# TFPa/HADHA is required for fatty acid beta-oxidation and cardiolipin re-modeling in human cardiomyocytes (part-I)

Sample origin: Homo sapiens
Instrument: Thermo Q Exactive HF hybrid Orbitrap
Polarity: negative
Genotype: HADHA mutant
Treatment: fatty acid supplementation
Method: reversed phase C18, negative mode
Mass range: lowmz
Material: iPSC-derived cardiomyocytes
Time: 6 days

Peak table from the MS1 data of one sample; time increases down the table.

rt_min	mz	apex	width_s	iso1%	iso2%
12.68	218.9308	2.6e5	4	-	-
12.68	341.9408	2.4e5	4	-	-
12.68	173.0811	1.8e5	5	-	-
12.68	595.0483	1.4e5	2	-	-
12.68	137.0345	1.3e5	4	-	-
12.68	138.0185	1.2e5	3	-	-
12.68	301.9116	1.2e5	1	-	-
12.69	273.9787	6.3e5	9	-	-
12.69	269.0884	4.9e5	9	-	-
12.69	272.0962	4.6e5	5	-	-
12.69	316.1040	4.3e5	7	-	-
12.69	166.0321	3.9e5	5	-	-
12.69	120.0555	3.8e5	11	-	-
12.69	100.9347	3.7e5	2	-	-
12.69	220.0197	3.2e5	2	-	-
12.69	256.9735	3.0e5	3	-	-
12.69	130.0399	2.9e5	11	-	-
12.69	100.9143	2.3e5	10	-	-
12.69	254.9578	2.1e5	3	-	-
12.69	407.2837	2.1e5	3	-	-
12.69	130.9505	2.0e5	3	-	-
12.69	255.0726	1.8e5	4	-	-
12.69	142.9431	1.7e5	5	-	-
12.69	222.0166	1.5e5	3	-	-
12.69	341.1277	1.3e5	6	-	-
12.69	256.0829	1.3e5	7	-	-
12.69	157.0108	9.1e5	2	-	-
12.69	142.9950	6.1e5	2	-	-
12.69	344.1354	5.4e5	5	29	-
12.69	240.9783	4.8e5	5	-	-
12.69	159.9852	3.5e5	3	-	-
12.69	173.0059	2.6e5	2	-	-
12.69	302.0886	2.5e5	5	-	-
12.69	308.9662	2.5e5	3	-	-
12.69	155.0008	2.2e5	4	-	-
12.69	173.0922	2.1e5	1	-	-
12.69	100.9363	1.9e5	1	-	-
12.69	341.1091	1.6e5	2	-	-
12.69	148.0506	1.5e5	3	-	-
12.69	401.1302	1.4e5	1	-	-
12.69	111.0187	1.3e5	7	-	-
12.70	226.9626	5.7e5	3	-	-
12.70	212.0160	5.4e5	4	-	-
12.70	480.9542	5.1e5	1	-	-
12.70	154.9952	3.4e5	3	-	-
12.70	125.0420	3.1e5	3	-	-
12.70	170.0062	3.0e5	2	-	-
12.70	102.9556	2.5e5	2	-	-
12.70	334.9503	2.4e5	2	-	-
12.70	348.9661	2.0e5	1	-	-
12.70	266.9631	1.8e5	2	-	-
12.70	171.0265	1.4e5	3	-	-
12.70	390.9692	1.3e5	2	-	-
12.70	104.9526	1.1e5	2	-	-
12.71	202.9868	8.3e5	3	-	-
12.71	299.0061	5.5e5	2	-	-
12.71	156.9898	5.1e5	2	-	-
12.71	129.9746	4.9e5	2	-	-
12.71	284.9905	4.3e5	2	-	-
12.71	398.9875	4.1e5	2	-	-
12.71	201.0249	3.8e5	3	-	-
12.71	384.9723	3.0e5	2	-	-
12.71	188.9709	2.9e5	2	-	-
12.71	413.0032	2.4e5	2	-	-
12.71	187.0091	1.8e5	2	-	-
12.72	212.1296	7.5e5	5	-	-
12.72	291.0439	4.8e5	2	-	-
12.72	316.9850	3.8e5	2	-	-
12.72	331.0001	3.2e5	3	-	-
12.72	220.9599	2.8e5	2	-	-
12.72	166.9928	1.9e5	2	-	-
12.72	174.9538	1.7e5	3	-	-
12.72	212.9241	1.5e5	3	-	-
12.72	116.9332	8.7e5	2	-	-
12.72	212.0212	5.1e5	2	-	-
12.72	298.1300	2.3e5	8	-	-
12.72	464.9596	1.4e5	3	-	-
12.72	546.9627	1.4e5	2	-	-
12.73	123.9009	3.7e5	4	-	-
12.73	394.2633	1.7e5	6	-	-
12.73	100.9285	1.4e5	4	-	-
12.73	144.0267	1.2e5	2	-	-
12.73	172.9571	1.2e5	4	-	-
12.74	396.9717	1.7e5	3	-	-
12.74	158.9680	1.4e5	2	-	-
12.75	116.9332	8.8e5	3	-	-
12.75	282.9482	1.9e5	6	-	-
12.76	200.9446	1.8e5	7	-	-
12.76	411.0237	1.5e5	8	-	-
12.77	200.8584	2.2e5	5	-	-
12.77	122.0347	2.1e5	10	-	-
12.79	118.9230	1.2e5	3	-	-
12.79	140.9860	1.1e5	4	-	-
12.81	258.9006	2.2e5	5	-	-
12.81	200.8924	1.9e5	6	-	-
12.81	450.9800	1.4e5	11	-	-
12.82	212.9265	1.6e5	3	-	-
12.82	211.2274	1.5e5	4	-	-
12.82	431.1929	1.2e5	6	-	-
12.82	215.8991	1.4e5	7	-	-
12.83	532.9824	1.3e5	2	-	-
12.83	516.9519	1.2e5	8	-	-
12.85	434.9487	1.6e5	12	-	-
12.85	212.0486	1.4e5	2	-	-
12.85	329.0207	1.4e5	8	-	-
12.85	247.0176	1.3e5	8	-	-
12.87	118.9257	1.4e5	13	-	-
12.92	212.1356	1.5e5	5	-	-
12.94	115.9195	6.0e5	4	-	-
12.94	106.0398	5.2e5	17	6	-
12.95	130.0399	3.4e5	9	-	-
12.96	140.9999	4.6e5	4	-	-
12.96	119.9458	4.2e5	11	-	-
12.98	134.8937	6.6e5	2	-	-
